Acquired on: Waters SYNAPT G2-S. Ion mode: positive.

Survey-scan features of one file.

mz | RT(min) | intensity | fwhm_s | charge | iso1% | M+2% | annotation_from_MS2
199.022 | 1.24 | 1.7e3 | 25 | - | - | - |
174.125 | 1.31 | 1.8e4 | 21 | - | - | - |
144.066 | 1.31 | 7.7e3 | 16 | - | - | - |
149.024 | 1.31 | 3.4e3 | 16 | - | - | - |
260.060 | 1.31 | 1.9e3 | 16 | - | - | - |
276.145 | 1.37 | 2.1e4 | 12 | - | - | - |
136.040 | 1.37 | 1.2e4 | 16 | 1 | 18 | - |
175.048 | 1.37 | 4.5e3 | 16 | - | - | - |
311.124 | 1.37 | 4.3e3 | 20 | - | - | - |
153.067 | 1.45 | 6.6e4 | 15 | 1 | 7 | - |
173.079 | 1.45 | 4.3e4 | 15 | 1 | 7 | 13 |
343.064 | 1.45 | 1.2e4 | 15 | 1 | 17 | - |
125.024 | 1.45 | 8.8e3 | 12 | - | - | - |
218.140 | 1.45 | 6.7e3 | 12 | - | - | - |
251.137 | 1.45 | 4.2e3 | 15 | - | - | - |
180.982 | 1.45 | 2.9e3 | 12 | - | - | - |
189.045 | 1.45 | 2.6e3 | 15 | - | - | - |
187.058 | 1.45 | 1.9e3 | 12 | - | - | - |
140.083 | 1.45 | 1.8e3 | 12 | - | - | - |
203.082 | 1.51 | 1.3e4 | 16 | 1 | 13 | - |
407.116 | 1.51 | 8.8e3 | 16 | - | - | - |
182.081 | 1.51 | 7.3e3 | 20 | - | - | - |
260.150 | 1.51 | 6.6e3 | 12 | - | - | - |
221.093 | 1.51 | 5.8e3 | 16 | - | - | - |
239.101 | 1.51 | 5.6e3 | 16 | - | - | - |
166.051 | 1.51 | 5.6e3 | 16 | - | - | - |
168.064 | 1.51 | 4.5e3 | 25 | - | - | - |
184.060 | 1.51 | 3.6e3 | 12 | - | - | - |
130.066 | 1.51 | 3.4e3 | 16 | - | - | - |
142.087 | 1.51 | 2.7e3 | 16 | - | - | - |
157.077 | 1.51 | 2.6e3 | 20 | - | - | - |
139.004 | 1.51 | 2.1e3 | 16 | - | - | - |
148.040 | 1.51 | 1.8e3 | 16 | - | - | - |
136.063 | 1.57 | 1.4e4 | 15 | - | - | - |
166.085 | 1.57 | 1.4e4 | 45 | - | - | - |
257.114 | 1.57 | 9.1e3 | 15 | - | - | - |
195.913 | 1.57 | 2.4e3 | 36 | - | - | - |
279.095 | 1.57 | 2.2e3 | 25 | - | - | - |
190.934 | 1.57 | 2.2e3 | 25 | - | - | - |
110.061 | 1.57 | 1.8e3 | 20 | - | - | - |
268.911 | 1.57 | 1.7e3 | 15 | - | - | - |
167.057 | 1.64 | 3.7e4 | 16 | - | - | - |
262.166 | 1.64 | 3.3e4 | 13 | - | - | - |
183.052 | 1.64 | 7.1e3 | 12 | - | - | - |
227.126 | 1.64 | 3.1e3 | 23 | - | - | - |
152.033 | 1.70 | 4.6e3 | 25 | - | - | - |
249.085 | 1.70 | 4.3e3 | 16 | - | - | - |
180.103 | 1.70 | 3.7e3 | 16 | - | - | - |
151.076 | 1.70 | 3.2e3 | 29 | - | - | - |
227.104 | 1.70 | 3.1e3 | 16 | - | - | - |
242.047 | 1.70 | 1.7e3 | 16 | - | - | - |
120.082 | 1.78 | 1.1e5 | 17 | 1 | 8 | - | C8H10N+
346.223 | 1.78 | 2.0e4 | 13 | - | - | - |
182.079 | 1.78 | 1.8e4 | 13 | - | - | - |
195.112 | 1.78 | 1.5e4 | 20 | - | - | - |
103.055 | 1.78 | 1.2e4 | 20 | - | - | - |
118.087 | 1.78 | 1.1e4 | 17 | - | - | - |
192.066 | 1.78 | 7.0e3 | 17 | - | - | - |
245.100 | 1.78 | 4.9e3 | 24 | - | - | - |
174.092 | 1.78 | 4.4e3 | 12 | - | - | - |
288.145 | 1.78 | 3.9e3 | 12 | - | - | - |
185.080 | 1.78 | 3.7e3 | 20 | - | - | - |
174.056 | 1.78 | 3.3e3 | 20 | - | - | - |
150.056 | 1.78 | 2.9e3 | 24 | - | - | - |
325.054 | 1.78 | 2.8e3 | 24 | - | - | - |
368.154 | 1.78 | 2.4e3 | 17 | - | - | - |
199.109 | 1.78 | 2.3e3 | 20 | - | - | - |
256.119 | 1.78 | 2.2e3 | 25 | - | - | - |
209.093 | 1.78 | 2.2e3 | 17 | - | - | - |
353.085 | 1.78 | 2.0e3 | 25 | - | - | - |
247.108 | 1.78 | 1.9e3 | 20 | - | - | - |
100.076 | 1.84 | 4.3e4 | 28 | - | - | - |
218.043 | 1.84 | 3.7e4 | 12 | - | - | - |
252.074 | 1.84 | 2.5e4 | 21 | - | - | - |
401.142 | 1.84 | 2.1e4 | 25 | - | - | - |
290.160 | 1.84 | 1.9e4 | 20 | 1 | 17 | - |
221.093 | 1.84 | 1.2e4 | 17 | - | - | - |
217.105 | 1.84 | 1.2e4 | 17 | - | - | - |
154.051 | 1.84 | 1.0e4 | 17 | - | - | - |
129.055 | 1.84 | 8.2e3 | 17 | - | - | - |
192.103 | 1.84 | 5.7e3 | 20 | - | - | - |
273.060 | 1.84 | 5.3e3 | 17 | - | - | - |
269.112 | 1.84 | 4.6e3 | 24 | - | - | - |
349.051 | 1.84 | 4.5e3 | 13 | - | - | - |
184.098 | 1.84 | 3.8e3 | 21 | - | - | - |
153.055 | 1.84 | 3.5e3 | 32 | - | - | - |
158.061 | 1.84 | 3.1e3 | 37 | - | - | - |
331.131 | 1.84 | 2.8e3 | 25 | - | - | - |
240.124 | 1.84 | 2.4e3 | 20 | - | - | - |
107.050 | 1.84 | 2.3e3 | 20 | - | - | - |
194.119 | 1.84 | 2.1e3 | 28 | - | - | - |
207.111 | 1.92 | 3.3e5 | 16 | - | - | - |
148.113 | 1.92 | 3.9e4 | 17 | - | - | - |
136.062 | 1.92 | 1.3e4 | 16 | - | - | - |
201.124 | 1.92 | 1.1e4 | 16 | - | - | - |
209.127 | 1.92 | 6.8e3 | 12 | - | - | - |
132.045 | 1.92 | 5.4e3 | 37 | - | - | - |
213.124 | 1.92 | 4.6e3 | 20 | - | - | - |
255.135 | 1.92 | 4.4e3 | 20 | - | - | - |
229.119 | 1.92 | 3.9e3 | 16 | - | - | - |
299.111 | 1.92 | 2.9e3 | 20 | - | - | - |
283.074 | 1.92 | 2.4e3 | 16 | - | - | - |
238.107 | 1.92 | 2.1e3 | 20 | - | - | - |
286.073 | 1.92 | 1.8e3 | 37 | - | - | - |
188.071 | 1.98 | 1.1e6 | 17 | - | - | - |
146.061 | 1.98 | 4.8e5 | 17 | - | - | - |
144.082 | 1.98 | 1.6e5 | 25 | - | - | - |
118.066 | 1.98 | 1.4e5 | 17 | - | - | - |
170.061 | 1.98 | 6.4e4 | 25 | 1 | 12 | - |
399.127 | 1.98 | 4.0e4 | 17 | 1 | 18 | - |
143.074 | 1.98 | 3.3e4 | 29 | - | - | - |
132.082 | 1.98 | 2.4e4 | 17 | - | - | - |
132.103 | 1.98 | 1.9e4 | 16 | - | - | - |
344.207 | 1.98 | 1.6e4 | 17 | 1 | 19 | - |
115.055 | 1.98 | 1.6e4 | 37 | - | - | - |
360.202 | 1.98 | 1.5e4 | 20 | - | - | - |
307.127 | 1.98 | 1.3e4 | 25 | - | - | - |
160.076 | 1.98 | 1.0e4 | 24 | - | - | - |
130.066 | 1.98 | 9.9e3 | 17 | - | - | - |
309.143 | 1.98 | 9.8e3 | 17 | - | - | - |
283.129 | 1.98 | 8.8e3 | 17 | - | - | - |
423.090 | 1.98 | 7.2e3 | 17 | - | - | - |
223.095 | 1.98 | 5.3e3 | 32 | - | - | - |
134.061 | 1.98 | 4.6e3 | 20 | - | - | - |
117.071 | 1.98 | 4.6e3 | 16 | - | - | - |
137.061 | 1.98 | 4.1e3 | 29 | - | - | - |
255.084 | 1.98 | 3.1e3 | 24 | - | - | - |
196.096 | 1.98 | 3.0e3 | 54 | - | - | - |
267.134 | 1.98 | 2.9e3 | 16 | - | - | - |
340.149 | 1.98 | 2.8e3 | 20 | - | - | - |
257.100 | 1.98 | 2.4e3 | 32 | - | - | - |
145.064 | 1.98 | 2.2e3 | 29 | - | - | - |
251.102 | 1.98 | 2.2e3 | 24 | - | - | - |
183.114 | 1.98 | 2.0e3 | 12 | - | - | - |
211.109 | 1.98 | 2.0e3 | 29 | - | - | - |
127.054 | 1.98 | 2.0e3 | 29 | - | - | - |
165.092 | 1.98 | 1.8e3 | 49 | - | - | - |
162.056 | 2.04 | 5.6e4 | 12 | - | - | - |
211.058 | 2.04 | 3.9e4 | 16 | - | - | - |
385.147 | 2.04 | 3.7e4 | 12 | 1 | 18 | - |
166.087 | 2.04 | 2.0e4 | 16 | 1 | 10 | - |
235.108 | 2.04 | 1.2e4 | 12 | - | - | - |
325.127 | 2.04 | 8.2e3 | 20 | - | - | - |
395.095 | 2.04 | 8.0e3 | 29 | - | - | - |
208.097 | 2.04 | 5.4e3 | 17 | - | - | - |
183.101 | 2.04 | 3.9e3 | 12 | - | - | - |
209.116 | 2.04 | 3.1e3 | 44 | - | - | - |
197.080 | 2.04 | 2.7e3 | 24 | - | - | - |
212.091 | 2.04 | 2.6e3 | 25 | - | - | - |
133.103 | 2.04 | 2.5e3 | 36 | - | - | - |
281.150 | 2.04 | 2.0e3 | 16 | - | - | - |
317.121 | 2.12 | 1.3e5 | 12 | - | - | - |
288.181 | 2.12 | 1.3e4 | 17 | - | - | - |
327.142 | 2.12 | 6.3e3 | 17 | - | - | - |
241.106 | 2.12 | 6.1e3 | 25 | - | - | - |
285.131 | 2.12 | 5.0e3 | 41 | - | - | - |
365.085 | 2.12 | 4.3e3 | 17 | - | - | - |
357.116 | 2.12 | 4.3e3 | 13 | - | - | - |
428.198 | 2.12 | 3.5e3 | 22 | - | - | - |
116.072 | 2.12 | 3.5e3 | 42 | - | - | - |
425.143 | 2.12 | 3.4e3 | 32 | - | - | - |
350.087 | 2.12 | 2.7e3 | 41 | - | - | - |
403.158 | 2.12 | 2.6e3 | 25 | - | - | - |
165.055 | 2.12 | 2.0e3 | 37 | - | - | - |
441.173 | 2.12 | 2.0e3 | 41 | - | - | - |
119.087 | 2.12 | 2.0e3 | 37 | - | - | - |
323.073 | 2.12 | 1.8e3 | 42 | - | - | - |
197.129 | 2.18 | 1.4e4 | 17 | - | - | - |
381.116 | 2.18 | 1.3e4 | 25 | 1 | 22 | - |
283.116 | 2.18 | 1.1e4 | 25 | - | - | - |
311.147 | 2.18 | 3.6e3 | 25 | - | - | - |
195.064 | 2.18 | 3.6e3 | 29 | - | - | - |
427.158 | 2.18 | 3.5e3 | 45 | - | - | - |
467.190 | 2.18 | 3.4e3 | 20 | - | - | - |
271.098 | 2.18 | 2.9e3 | 17 | - | - | - |
379.098 | 2.18 | 2.8e3 | 24 | - | - | - |
423.128 | 2.18 | 2.8e3 | 29 | - | - | - |
119.050 | 2.18 | 2.4e3 | 42 | - | - | - |
199.095 | 2.18 | 2.4e3 | 24 | - | - | - |
149.060 | 2.18 | 2.1e3 | 25 | - | - | - |
469.205 | 2.18 | 2.0e3 | 45 | - | - | - |
249.113 | 2.18 | 2.0e3 | 29 | - | - | - |
313.163 | 2.18 | 1.8e3 | 17 | - | - | - |
341.124 | 2.18 | 1.7e3 | 37 | - | - | - |
243.135 | 2.26 | 3.7e4 | 17 | - | - | - |
383.132 | 2.26 | 3.0e4 | 20 | 1 | 18 | - |
401.143 | 2.26 | 2.3e4 | 17 | - | - | - |
300.181 | 2.26 | 1.3e4 | 22 | - | - | - |
263.103 | 2.26 | 1.2e4 | 20 | - | - | - |
229.105 | 2.26 | 9.1e3 | 20 | - | - | - |
303.087 | 2.26 | 7.3e3 | 53 | - | - | - |
226.108 | 2.26 | 6.9e3 | 32 | - | - | - |
220.062 | 2.26 | 5.5e3 | 34 | - | - | - |
207.101 | 2.26 | 5.4e3 | 20 | - | - | - |
340.104 | 2.26 | 5.2e3 | 20 | - | - | - |
168.082 | 2.26 | 4.5e3 | 20 | - | - | - |
167.108 | 2.26 | 3.6e3 | 32 | - | - | - |
207.065 | 2.26 | 3.1e3 | 41 | - | - | - |
164.071 | 2.26 | 2.9e3 | 37 | - | - | - |
219.064 | 2.26 | 2.6e3 | 45 | - | - | - |
429.172 | 2.26 | 2.3e3 | 37 | - | - | - |
183.064 | 2.26 | 2.3e3 | 20 | - | - | - |
203.003 | 2.26 | 2.2e3 | 33 | - | - | - |
407.129 | 2.26 | 2.0e3 | 25 | - | - | - |
121.102 | 2.26 | 1.8e3 | 40 | - | - | - |
287.101 | 2.32 | 2.7e6 | 20 | - | - | - |
130.051 | 2.32 | 5.1e5 | 17 | - | - | - |
265.118 | 2.32 | 3.0e5 | 17 | - | - | - |
118.066 | 2.32 | 1.0e5 | 17 | - | - | - |
136.077 | 2.32 | 7.3e4 | 20 | - | - | - |
129.067 | 2.32 | 6.7e4 | 17 | - | - | - |
147.078 | 2.32 | 3.7e4 | 25 | - | - | - |
255.103 | 2.32 | 1.8e4 | 20 | - | - | - |
177.055 | 2.32 | 1.1e4 | 17 | - | - | - |
123.045 | 2.32 | 8.3e3 | 20 | - | - | - |
267.122 | 2.32 | 6.9e3 | 20 | - | - | - |
145.029 | 2.32 | 6.1e3 | 20 | - | - | - |
180.066 | 2.32 | 4.9e3 | 17 | - | - | - |
152.033 | 2.32 | 4.3e3 | 24 | - | - | - |
347.168 | 2.32 | 2.0e3 | 20 | - | - | - |
105.071 | 2.32 | 1.8e3 | 41 | - | - | - |
397.111 | 2.40 | 1.1e4 | 15 | - | - | - |
395.132 | 2.40 | 8.2e3 | 17 | - | - | - |
147.045 | 2.40 | 8.0e3 | 44 | - | - | - |
319.127 | 2.40 | 7.5e3 | 37 | - | - | - |
221.079 | 2.40 | 6.1e3 | 20 | - | - | - |
326.197 | 2.40 | 5.5e3 | 37 | - | - | - |
284.114 | 2.40 | 5.1e3 | 41 | - | - | - |
443.191 | 2.40 | 3.8e3 | 40 | - | - | - |
365.121 | 2.40 | 2.4e3 | 20 | - | - | - |
309.131 | 2.40 | 2.1e3 | 32 | - | - | - |
292.158 | 2.46 | 5.1e4 | 20 | - | - | - |
302.197 | 2.46 | 4.9e4 | 12 | 1 | 16 | - |
425.178 | 2.46 | 1.6e4 | 17 | 1 | 22 | - |
316.212 | 2.46 | 4.7e3 | 17 | - | - | - |
191.144 | 2.46 | 2.8e3 | 20 | - | - | - |
249.147 | 2.46 | 2.8e3 | 20 | - | - | - |
367.137 | 2.52 | 9.9e3 | 15 | 1 | 18 | - |
191.107 | 2.52 | 2.8e3 | 42 | - | - | - |
225.111 | 2.60 | 1.1e5 | 17 | - | - | - |
369.153 | 2.60 | 6.3e4 | 13 | - | - | - |
239.090 | 2.60 | 1.1e4 | 17 | - | - | - |
328.212 | 2.60 | 9.3e3 | 25 | 1 | 24 | - |
146.061 | 2.60 | 9.2e3 | 20 | - | - | - |
149.097 | 2.60 | 6.7e3 | 17 | - | - | - |
260.186 | 2.60 | 5.0e3 | 13 | - | - | - |
135.044 | 2.60 | 4.0e3 | 20 | - | - | - |
249.111 | 2.60 | 3.9e3 | 28 | - | - | - |
107.087 | 2.60 | 3.5e3 | 17 | - | - | - |
193.121 | 2.60 | 3.0e3 | 17 | - | - | - |
263.091 | 2.60 | 1.9e3 | 17 | - | - | - |
232.028 | 2.60 | 1.9e3 | 29 | - | - | - |
135.118 | 2.60 | 1.7e3 | 17 | - | - | - |
131.087 | 2.60 | 1.7e3 | 57 | - | - | - |
374.085 | 2.66 | 4.6e4 | 17 | 1 | 19 | - |
130.066 | 2.66 | 1.3e4 | 37 | - | - | - |
373.147 | 2.66 | 3.8e3 | 37 | - | - | - |
356.075 | 2.66 | 3.5e3 | 17 | - | - | - |
387.126 | 2.66 | 3.0e3 | 17 | - | - | - |
306.097 | 2.66 | 2.6e3 | 17 | - | - | - |
295.188 | 2.66 | 1.9e3 | 20 | - | - | - |
451.194 | 2.74 | 3.0e4 | 13 | 1 | 25 | - |
199.022 | 2.74 | 1.2e4 | 17 | - | - | - |
177.128 | 2.74 | 7.3e3 | 17 | - | - | - |
429.212 | 2.74 | 6.8e3 | 13 | - | - | - |
253.180 | 2.74 | 3.5e3 | 13 | - | - | - |
365.121 | 2.74 | 3.2e3 | 12 | - | - | - |
467.163 | 2.74 | 2.9e3 | 25 | - | - | - |
333.138 | 2.79 | 7.1e3 | 25 | - | - | - |
226.106 | 2.79 | 5.4e3 | 12 | - | - | - |
453.208 | 2.79 | 3.6e3 | 37 | - | - | - |
489.195 | 2.79 | 1.8e3 | 28 | - | - | - |
344.208 | 2.87 | 6.0e4 | 15 | - | - | - |
397.111 | 2.87 | 2.4e4 | 15 | 1 | 15 | - |
226.969 | 2.87 | 1.7e4 | 15 | - | - | - |
221.079 | 2.87 | 1.2e4 | 15 | - | - | - |
163.076 | 2.87 | 3.6e3 | 20 | - | - | - |
265.106 | 2.87 | 2.2e3 | 45 | - | - | - |
135.081 | 2.87 | 1.7e3 | 57 | - | - | - |
279.132 | 2.93 | 7.7e4 | 17 | - | - | - |
130.051 | 2.93 | 6.2e3 | 17 | - | - | - |
137.061 | 2.93 | 5.2e3 | 25 | - | - | - |
307.116 | 2.93 | 4.0e3 | 17 | - | - | - |
359.132 | 2.93 | 2.4e3 | 32 | - | - | - |
109.065 | 2.93 | 2.0e3 | 28 | - | - | - |
399.127 | 2.99 | 8.4e3 | 20 | 1 | 19 | - |
227.126 | 2.99 | 6.0e3 | 20 | - | - | - |
316.212 | 2.99 | 3.1e3 | 20 | - | - | - |
455.225 | 2.99 | 2.4e3 | 28 | - | - | - |
205.018 | 2.99 | 2.0e3 | 25 | - | - | - |
381.116 | 3.07 | 6.1e3 | 17 | - | - | - |
151.076 | 3.07 | 4.6e3 | 28 | - | - | - |
239.090 | 3.07 | 2.8e3 | 17 | - | - | - |
123.082 | 3.07 | 2.6e3 | 20 | - | - | - |
209.079 | 3.07 | 2.6e3 | 17 | - | - | - |
209.116 | 3.13 | 3.9e3 | 28 | - | - | - |
263.089 | 3.13 | 2.0e3 | 36 | - | - | - |
272.186 | 3.21 | 2.3e4 | 20 | - | - | - |
330.228 | 3.21 | 1.4e4 | 16 | 1 | 18 | - |
463.158 | 3.21 | 1.1e4 | 21 | - | - | - |
120.082 | 3.21 | 7.6e3 | 25 | - | - | - |
291.132 | 3.21 | 7.6e3 | 12 | - | - | - |
427.158 | 3.21 | 5.0e3 | 16 | - | - | - |
300.089 | 3.21 | 4.0e3 | 16 | - | - | - |
247.133 | 3.21 | 2.7e3 | 28 | - | - | - |
217.160 | 3.21 | 2.1e3 | 21 | - | - | - |
284.186 | 3.27 | 1.6e4 | 13 | - | - | - |
130.066 | 3.27 | 5.0e3 | 16 | - | - | - |
188.071 | 3.27 | 3.5e3 | 25 | - | - | - |
118.066 | 3.27 | 2.7e3 | 16 | - | - | - |
345.153 | 3.34 | 5.3e4 | 20 | 1 | 14 | - |
385.147 | 3.34 | 1.7e4 | 15 | 1 | 20 | - |
346.223 | 3.34 | 7.6e3 | 15 | - | - | - |
473.200 | 3.34 | 3.0e3 | 23 | - | - | - |
279.132 | 3.34 | 2.7e3 | 16 | - | - | - |
287.147 | 3.34 | 2.1e3 | 33 | - | - | - |
165.091 | 3.34 | 2.1e3 | 15 | - | - | - |
449.179 | 3.40 | 2.6e3 | 33 | 1 | 41 | - |
332.244 | 3.46 | 7.9e3 | 15 | - | - | - |
411.200 | 3.46 | 4.6e3 | 15 | - | - | - |
330.228 | 3.46 | 3.7e3 | 15 | - | - | - |
462.234 | 3.46 | 3.3e3 | 36 | 1 | 33 | - |
293.137 | 3.46 | 3.0e3 | 20 | - | - | - |
288.128 | 3.46 | 2.0e3 | 15 | - | - | - |
269.137 | 3.46 | 1.9e3 | 15 | - | - | - |
367.137 | 3.54 | 4.5e3 | 16 | - | - | - |
387.163 | 3.54 | 3.9e3 | 16 | 1 | 12 | - |
304.157 | 3.54 | 3.2e3 | 28 | - | - | - |
221.080 | 3.54 | 2.3e3 | 25 | - | - | - |
170.061 | 3.60 | 5.6e4 | 28 | - | - | - |
302.197 | 3.60 | 5.5e3 | 20 | - | - | - |
471.219 | 3.60 | 4.0e3 | 28 | - | - | - |
328.213 | 3.60 | 3.8e3 | 16 | - | - | - |
225.111 | 3.60 | 3.2e3 | 16 | - | - | - |
115.055 | 3.60 | 3.2e3 | 16 | - | - | - |
365.122 | 3.60 | 2.5e3 | 28 | - | - | - |
359.132 | 3.60 | 2.0e3 | 13 | - | - | - |
267.122 | 3.68 | 5.5e3 | 16 | 1 | 17 | - |
383.132 | 3.73 | 5.5e4 | 12 | 1 | 16 | - |
207.101 | 3.73 | 4.7e3 | 16 | - | - | - |
130.066 | 3.73 | 4.1e3 | 25 | - | - | - |
447.092 | 3.73 | 3.4e3 | 23 | - | - | - |
118.066 | 3.73 | 2.1e3 | 16 | - | - | - |
449.142 | 3.81 | 2.9e4 | 28 | - | - | - |
233.118 | 3.81 | 5.8e3 | 15 | - | - | - |
465.106 | 3.81 | 3.4e3 | 28 | - | - | - |
354.228 | 3.81 | 3.1e3 | 20 | - | - | - |
497.126 | 3.81 | 2.6e3 | 15 | - | - | - |
251.127 | 3.81 | 2.2e3 | 28 | - | - | - |
405.114 | 3.81 | 2.2e3 | 33 | - | - | - |
483.147 | 3.87 | 1.8e4 | 25 | 1 | 22 | - |
481.132 | 3.87 | 6.4e3 | 16 | - | - | - |
425.144 | 3.87 | 6.2e3 | 16 | 1 | 26 | - |
443.154 | 3.87 | 2.6e3 | 16 | - | - | - |
407.134 | 3.87 | 2.6e3 | 25 | 1 | 27 | - |
269.136 | 3.87 | 2.1e3 | 16 | - | - | - |
199.181 | 3.87 | 1.8e3 | 20 | - | - | - |
273.076 | 3.93 | 7.9e4 | 12 | - | - | - |
471.090 | 3.93 | 2.8e4 | 12 | - | - | - |
153.019 | 3.93 | 5.3e3 | 15 | - | - | - |
185.115 | 3.93 | 2.9e3 | 20 | - | - | - |
289.071 | 4.01 | 1.6e4 | 16 | - | - | - |
399.163 | 4.01 | 1.8e3 | 16 | - | - | - |
265.106 | 4.06 | 6.9e3 | 20 | 1 | 7 | - |
509.163 | 4.14 | 2.6e4 | 17 | - | - | - |
197.082 | 4.14 | 1.3e4 | 17 | - | - | - |
227.060 | 4.14 | 9.0e3 | 13 | - | - | - |
397.147 | 4.14 | 3.0e3 | 32 | - | - | - |
328.212 | 4.20 | 6.0e3 | 17 | - | - | - |
409.184 | 4.20 | 2.7e3 | 12 | - | - | - |
409.149 | 4.20 | 2.5e3 | 17 | - | - | - |
369.153 | 4.28 | 1.5e6 | 12 | 1 | 15 | 2 | C16H26NaO8+
311.150 | 4.28 | 8.6e4 | 12 | 1 | 15 | - | C16H23O6+
715.314 | 4.28 | 8.5e4 | 20 | - | - | - |
193.063 | 4.28 | 2.9e4 | 20 | - | - | - |
385.122 | 4.28 | 2.8e4 | 20 | 1 | 19 | - |
135.118 | 4.28 | 2.6e4 | 12 | - | - | - |
391.134 | 4.28 | 2.5e4 | 41 | 1 | 16 | - |
265.144 | 4.28 | 2.2e4 | 12 | - | - | - |
193.121 | 4.28 | 2.1e4 | 12 | - | - | - |
184.057 | 4.28 | 1.8e4 | 20 | - | - | - |
400.082 | 4.28 | 1.8e4 | 20 | 1 | 33 | - |
107.086 | 4.28 | 1.7e4 | 12 | - | - | - |
153.128 | 4.28 | 1.4e4 | 25 | - | - | - |
247.133 | 4.28 | 1.2e4 | 12 | - | - | - |
310.087 | 4.28 | 6.0e3 | 20 | - | - | - |
431.123 | 4.28 | 5.3e3 | 20 | - | - | - |
172.977 | 4.28 | 5.1e3 | 15 | - | - | - |
231.139 | 4.28 | 4.5e3 | 12 | - | - | - |
118.066 | 4.28 | 4.1e3 | 12 | - | - | - |
263.068 | 4.28 | 4.0e3 | 15 | - | - | - |
249.149 | 4.28 | 3.3e3 | 12 | - | - | - |
460.109 | 4.28 | 3.2e3 | 28 | - | - | - |
105.071 | 4.28 | 2.9e3 | 15 | - | - | - |
163.112 | 4.28 | 2.7e3 | 15 | - | - | - |
219.139 | 4.28 | 2.7e3 | 12 | - | - | - |
199.022 | 4.28 | 2.5e3 | 28 | - | - | - |
201.128 | 4.28 | 2.5e3 | 20 | - | - | - |
223.134 | 4.28 | 2.4e3 | 33 | - | - | - |
382.072 | 4.28 | 2.4e3 | 32 | - | - | - |
